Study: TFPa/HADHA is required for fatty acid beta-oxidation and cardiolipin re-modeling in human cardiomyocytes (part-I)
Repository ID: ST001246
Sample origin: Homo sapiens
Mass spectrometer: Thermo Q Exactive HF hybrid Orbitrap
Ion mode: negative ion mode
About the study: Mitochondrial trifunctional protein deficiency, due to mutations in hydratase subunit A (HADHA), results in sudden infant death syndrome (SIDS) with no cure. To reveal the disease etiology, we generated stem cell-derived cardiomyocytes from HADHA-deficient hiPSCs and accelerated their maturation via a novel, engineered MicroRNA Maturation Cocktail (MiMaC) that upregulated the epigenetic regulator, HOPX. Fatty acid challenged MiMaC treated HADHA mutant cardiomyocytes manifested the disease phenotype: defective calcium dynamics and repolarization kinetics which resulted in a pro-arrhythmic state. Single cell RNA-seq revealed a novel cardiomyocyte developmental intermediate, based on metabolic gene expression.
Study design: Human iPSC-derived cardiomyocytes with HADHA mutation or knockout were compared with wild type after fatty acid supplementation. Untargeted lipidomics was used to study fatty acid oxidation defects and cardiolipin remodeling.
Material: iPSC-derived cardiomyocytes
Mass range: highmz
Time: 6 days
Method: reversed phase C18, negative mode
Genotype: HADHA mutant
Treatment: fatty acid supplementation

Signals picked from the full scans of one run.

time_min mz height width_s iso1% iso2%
6.39 1361.1465 3.4e4 3 - -
6.39 1452.1663 1.9e4 2 39 -
6.39 1251.7550 1.8e4 4 77 49
6.39 1296.7793 1.7e4 3 79 29
6.40 1457.1120 7.0e4 6 - -
6.40 1478.0932 4.9e4 2 105 -
6.40 1450.1600 4.6e4 2 - -
6.40 1248.7822 4.3e4 4 66 -
6.40 1545.2109 2.9e4 3 - -
6.40 1235.7699 1.9e4 4 - -
6.40 1904.3531 1.7e4 4 106 73
6.41 1542.1915 7.0e4 2 101 72
6.41 1504.1069 4.0e4 6 - -
6.41 1451.1635 3.8e4 3 - -
6.41 1362.1498 3.4e4 3 - -
6.41 1234.7663 2.9e4 4 - -
6.41 1624.1964 2.1e4 2 91 105
6.42 1810.3106 2.6e4 3 98 -
6.42 1428.0786 1.0e5 3 93 42
6.42 1474.1236 6.9e4 3 87 -
6.42 1496.1023 5.3e4 3 85 -
6.42 1568.2073 4.9e4 3 89 61
6.42 1337.8679 4.1e4 4 72 33
6.42 1836.3247 4.1e4 3 116 69
6.42 1500.1389 1.1e5 5 88 -
6.42 1522.1194 8.3e4 5 90 -
6.42 1476.1831 5.3e4 3 98 51
6.42 1863.3427 2.3e4 3 58 23
6.42 1397.8905 2.2e4 4 79 -
6.42 1581.0800 1.8e4 5 - -
6.43 1312.8573 1.6e4 4 - -
6.44 1505.1120 3.9e4 6 - -
6.44 1512.0552 3.6e4 3 114 101
6.44 1373.8418 1.9e4 4 100 71
6.44 1585.2030 1.6e4 4 - -
6.44 1560.1754 1.5e4 4 97 -
6.44 1533.1462 6.0e4 4 - -
6.44 1536.0830 3.1e4 3 90 -
6.44 1311.8524 2.3e4 5 - -
6.44 1618.1172 1.8e4 3 68 -
